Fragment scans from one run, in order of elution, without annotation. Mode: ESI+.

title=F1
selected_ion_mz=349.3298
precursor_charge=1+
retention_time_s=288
m/z | intensidad
---: | ---:
91.0543 | 255
92.0576 | 103
172.1443 | 11
240.2682 | 11
241.2721 | 59
256.2635 | 57
257.2672 | 139
349.3296 | 1000

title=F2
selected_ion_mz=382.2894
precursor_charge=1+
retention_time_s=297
m/z | intensidad
---: | ---:
81.0702 | 27
91.0543 | 568
95.0858 | 25
109.1017 | 27
125.0158 | 77
209.1900 | 26
238.2534 | 24
254.2475 | 153
256.2647 | 105
290.2258 | 86
344.2984 | 29
346.3109 | 271
382.2876 | 1000

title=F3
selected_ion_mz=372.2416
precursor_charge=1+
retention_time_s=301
m/z | intensidad
---: | ---:
91.0543 | 172
208.2056 | 13
210.2220 | 29
244.1825 | 37
280.1603 | 10
280.2633 | 9
300.2675 | 14
336.2455 | 125
356.2126 | 40
372.2465 | 1000

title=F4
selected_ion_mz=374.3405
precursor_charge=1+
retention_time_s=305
m/z | intensidad
---: | ---:
91.0544 | 520
212.2373 | 103
255.2321 | 933
282.2790 | 244
374.3421 | 1000

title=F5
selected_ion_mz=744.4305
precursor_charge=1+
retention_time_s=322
m/z | intensidad
---: | ---:
90.9606 | 42
91.9147 | 40
95.0854 | 42
109.1013 | 298
184.0736 | 179
201.8004 | 42
232.9977 | 40
313.2728 | 42
439.9305 | 46
467.3735 | 1000
540.4661 | 46
592.9077 | 42

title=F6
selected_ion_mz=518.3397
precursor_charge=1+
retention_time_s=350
m/z | intensidad
---: | ---:
263.0467 | 215
319.1099 | 373
375.1722 | 1000
431.2353 | 329
487.2955 | 235
518.3380 | 45

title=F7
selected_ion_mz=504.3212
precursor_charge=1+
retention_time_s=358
m/z | intensidad
---: | ---:
263.0470 | 194
319.1093 | 444
361.1933 | 50
375.1722 | 1000
431.2350 | 347
487.2979 | 220

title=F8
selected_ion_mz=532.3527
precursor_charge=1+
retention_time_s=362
m/z | intensidad
---: | ---:
263.0467 | 140
263.0832 | 81
319.1094 | 328
319.1461 | 398
375.1707 | 738
375.2098 | 1000
431.2327 | 251
431.2744 | 242
450.8005 | 41
487.2939 | 187
487.3344 | 280
532.3550 | 263

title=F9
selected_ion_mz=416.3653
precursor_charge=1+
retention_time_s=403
m/z | intensidad
---: | ---:
150.0677 | 299
151.0755 | 1000
152.0832 | 104
191.1067 | 307
416.3650 | 904

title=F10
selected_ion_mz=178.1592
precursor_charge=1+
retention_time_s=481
m/z | intensidad
---: | ---:
88.0216 | 18
89.9636 | 15
90.9477 | 16
101.9632 | 5
113.9641 | 8
115.9794 | 6
119.0490 | 20
121.0887 | 8
131.9743 | 107
135.1040 | 7
147.9689 | 17
149.1205 | 5
149.9848 | 53
159.9698 | 31
172.9528 | 7
178.1591 | 1000

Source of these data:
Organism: Cucumis melo
Instrument: Q Exactive
Preparation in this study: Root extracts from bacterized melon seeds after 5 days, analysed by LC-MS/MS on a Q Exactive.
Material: seed root
Time: 5 days
Setting: root position: extremo
Treatment: uninoculated control
Title: Bacterized roots 3
